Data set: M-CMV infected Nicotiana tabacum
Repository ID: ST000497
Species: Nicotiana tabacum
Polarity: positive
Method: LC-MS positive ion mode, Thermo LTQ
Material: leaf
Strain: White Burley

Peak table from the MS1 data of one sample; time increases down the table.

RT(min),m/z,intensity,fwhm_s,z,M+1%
4.51,438.4,9.6e3,7,-,-
4.51,452.3,9.5e3,5,-,-
4.51,380.3,9.1e3,4,-,-
4.51,305.2,5.6e4,2,1,20
4.51,363.3,5.6e4,2,1,24
4.51,347.4,5.6e4,2,-,-
4.51,325.3,5.2e4,2,1,21
4.51,348.3,2.6e4,2,-,-
4.51,290.5,1.8e4,2,-,-
4.51,373.3,1.5e4,4,-,-
4.51,385.4,1.5e4,2,-,-
4.51,273.3,1.4e4,2,-,-
4.51,546.5,1.2e4,4,-,-
4.51,340.4,1.1e4,6,-,-
4.51,556.3,1.0e4,7,-,-
4.52,372.4,3.2e4,2,-,-
4.52,155.1,1.2e4,65,-,-
4.52,80.2,9.8e3,7,-,-
4.53,525.4,1.5e4,3,-,-
4.53,893.6,1.1e4,3,1,61
4.54,524.4,2.3e4,2,-,-
4.54,522.3,1.7e4,2,-,-
4.54,220.1,1.6e4,4,-,-
4.54,230.2,4.8e4,2,-,-
4.54,425.4,3.7e4,3,1,29
4.54,212.1,1.7e4,5,-,-
4.54,419.3,9.7e3,5,-,-
4.54,860.7,9.6e3,3,-,-
4.55,86.4,2.9e4,6,-,-
4.55,574.4,2.3e4,3,1,45
4.55,373.5,2.0e4,6,-,-
4.55,579.4,2.0e4,2,-,-
4.55,402.6,1.8e4,3,-,-
4.55,252.3,1.5e4,2,-,-
4.55,320.2,1.3e4,2,-,-
4.55,573.5,1.2e4,2,-,-
4.56,420.3,4.2e4,2,1,24
4.56,379.3,2.7e4,3,-,-
4.56,823.4,1.6e4,3,1,62
4.57,926.5,3.5e4,2,-,-
4.57,507.5,1.5e4,3,-,-
4.57,879.5,1.2e4,4,-,-
4.57,823.1,1.1e4,2,-,-
4.57,466.4,1.0e4,11,-,-
4.57,462.1,9.7e3,2,-,-
4.57,543.4,9.7e3,4,-,-
4.57,378.3,9.2e3,2,-,-
4.58,523.5,2.2e4,2,-,-
4.58,770.5,1.9e4,2,-,-
4.58,498.3,9.8e3,2,-,-
4.58,479.3,9.1e3,2,-,-
4.58,214.2,3.5e4,2,-,-
4.58,236.2,1.9e4,6,-,-
4.58,312.3,1.8e4,2,-,-
4.58,377.3,1.8e4,2,-,-
4.58,311.3,1.4e4,4,-,-
4.59,343.3,1.0e4,6,-,-
4.59,814.3,9.4e3,2,1,78
4.60,253.2,3.3e4,2,-,-
4.60,365.4,2.6e4,2,1,34
4.61,804.7,3.2e4,2,-,-
4.61,586.3,2.1e4,3,-,-
4.61,761.5,2.0e4,5,-,-
4.61,352.3,1.2e4,2,-,-
4.61,591.5,1.1e4,6,-,-
4.61,867.5,9.5e3,3,-,-
4.61,803.4,2.1e4,2,-,-
4.61,510.2,1.6e4,2,-,-
4.61,435.7,1.5e4,2,-,-
4.61,255.2,1.5e4,2,-,-
4.62,440.1,2.4e4,2,-,-
4.62,441.1,1.3e4,2,-,-
4.62,240.2,1.3e4,3,-,-
4.63,230.2,2.9e4,3,-,-
4.63,98.9,1.7e4,75,-,-
4.63,216.3,3.6e4,2,-,-
4.63,254.2,2.3e4,3,-,-
4.63,371.0,2.1e4,4,-,-
4.63,295.4,1.6e4,12,-,-
4.63,282.2,1.3e4,2,-,-
4.64,473.5,3.5e4,2,1,41
4.64,394.4,2.6e4,2,-,-
4.64,386.2,2.4e4,2,-,-
4.64,520.3,1.6e4,4,-,-
4.64,238.2,1.2e4,3,-,-
4.64,518.5,1.1e4,3,-,-
4.64,417.4,1.1e4,5,-,-
4.64,762.5,9.8e3,5,-,-
4.65,391.2,4.7e4,3,1,28
4.65,388.2,4.5e4,2,-,-
4.65,395.4,3.3e4,2,1,34
4.65,794.4,2.9e4,4,-,-
4.65,327.3,2.6e4,2,1,36
4.65,373.3,2.5e4,2,-,-
4.65,372.3,2.3e4,2,-,-
4.65,387.3,2.1e4,3,-,-
4.65,220.1,2.0e4,4,-,-
4.65,393.4,1.9e4,2,-,-
4.65,326.4,1.5e4,3,-,-
4.65,726.5,1.5e4,3,-,-
4.65,375.3,1.2e4,2,-,-
4.65,563.2,1.0e4,3,-,-
4.65,308.3,1.0e4,4,-,-
4.65,885.5,1.0e4,5,-,-
4.65,886.6,9.7e3,3,-,-
4.65,465.4,9.4e3,3,-,-
4.65,821.1,1.4e4,3,-,-
4.65,273.3,1.3e4,2,-,-
4.65,307.3,1.0e4,7,-,-
4.65,461.9,1.0e4,4,-,-
4.65,463.2,9.7e3,2,-,-
4.66,256.1,2.3e4,3,-,-
4.66,261.3,1.6e4,3,-,-
4.66,194.2,1.4e4,8,-,-
4.66,579.8,1.4e4,4,-,-
4.66,192.2,1.3e4,9,-,-
4.66,442.2,1.1e4,6,-,-
4.66,352.4,1.0e4,2,-,-
4.66,697.6,9.8e3,4,-,-
4.66,418.4,9.7e3,3,-,-
4.66,447.4,9.6e3,5,-,-
4.66,587.2,9.3e3,2,-,-
4.67,337.3,5.2e4,2,-,-
4.67,303.6,2.6e4,5,-,-
4.67,525.6,2.4e4,4,-,-
4.67,338.3,2.1e4,3,-,-
4.67,270.3,2.1e4,2,-,-
4.67,267.3,1.5e4,3,-,-
4.67,501.5,1.5e4,3,-,-
4.67,881.8,1.5e4,7,-,-
4.67,358.3,1.4e4,5,-,-
4.67,734.1,1.3e4,7,-,-
4.67,335.3,1.3e4,3,-,-
4.67,257.2,1.2e4,4,-,-
4.68,269.3,4.9e4,2,-,-
4.68,426.2,4.6e4,2,-,-
4.68,330.1,3.9e4,3,-,-
4.68,431.4,1.7e4,2,-,-
4.68,118.1,1.6e4,12,-,-
4.68,312.3,1.1e4,5,-,-
4.68,538.3,1.1e4,2,-,-
4.68,284.2,1.1e4,4,-,-
4.68,527.5,2.0e4,3,-,-
4.68,810.0,1.2e4,4,-,-
4.68,404.2,9.9e3,6,-,-
4.68,821.4,9.5e3,5,-,-
4.68,322.3,9.3e3,7,-,-
4.68,298.3,9.2e3,9,-,-
4.69,466.3,4.6e4,2,1,38
4.69,471.4,3.4e4,2,1,34
4.69,92.2,1.6e4,8,-,-
4.69,825.8,1.4e4,3,-,-
4.69,793.8,1.1e4,5,-,-
4.69,646.5,1.0e4,3,-,-
4.70,363.4,2.2e4,2,-,-
4.70,436.3,1.9e4,3,-,-
4.70,174.1,1.4e4,8,-,-
4.70,191.1,1.2e4,11,-,-
4.70,451.4,9.4e3,6,-,-
4.71,235.1,3.8e4,2,-,-
4.71,389.4,2.6e4,3,-,-
4.71,411.3,1.2e4,5,-,-
4.71,479.4,2.9e4,2,1,31
4.71,236.2,1.5e4,9,-,-
4.71,411.4,1.4e4,7,-,-
4.71,669.6,1.3e4,4,-,-
4.71,526.6,9.9e3,6,-,-
4.72,107.0,1.2e4,8,-,-
4.72,177.1,1.2e4,3,-,-
4.73,339.3,4.2e4,2,-,-
4.73,223.1,3.8e4,2,-,-
4.73,343.3,2.1e4,3,-,-
4.73,437.3,1.3e4,4,-,-
4.73,880.5,1.1e4,12,-,-
4.74,86.4,4.5e4,2,-,-
4.74,365.4,2.2e4,2,-,-
4.74,344.3,1.7e4,2,-,-
4.74,840.4,1.6e4,3,-,-
4.74,907.6,1.0e4,2,-,-
4.74,545.5,1.4e4,5,-,-
4.74,687.6,1.4e4,2,-,-
4.74,688.5,1.1e4,3,-,-
4.74,254.3,1.1e4,2,-,-
4.74,794.8,1.0e4,6,-,-
4.74,476.4,9.8e3,4,-,-
4.75,501.6,4.4e4,3,-,-
4.75,300.4,2.6e4,6,-,-
4.75,588.3,2.2e4,3,-,-
4.75,286.4,2.0e4,3,-,-
4.75,593.5,1.2e4,3,-,-
4.75,892.5,1.0e4,4,1,77
4.75,375.4,1.0e4,7,-,-
4.75,575.2,9.8e3,6,-,-
4.76,527.6,2.7e4,3,-,-
4.76,883.9,1.8e4,3,1,40
4.76,803.1,1.7e4,2,-,-
4.76,869.3,1.6e4,2,1,62
4.76,835.3,1.3e4,3,-,-
4.76,914.0,9.1e3,3,1,83
4.77,221.2,3.7e4,2,-,-
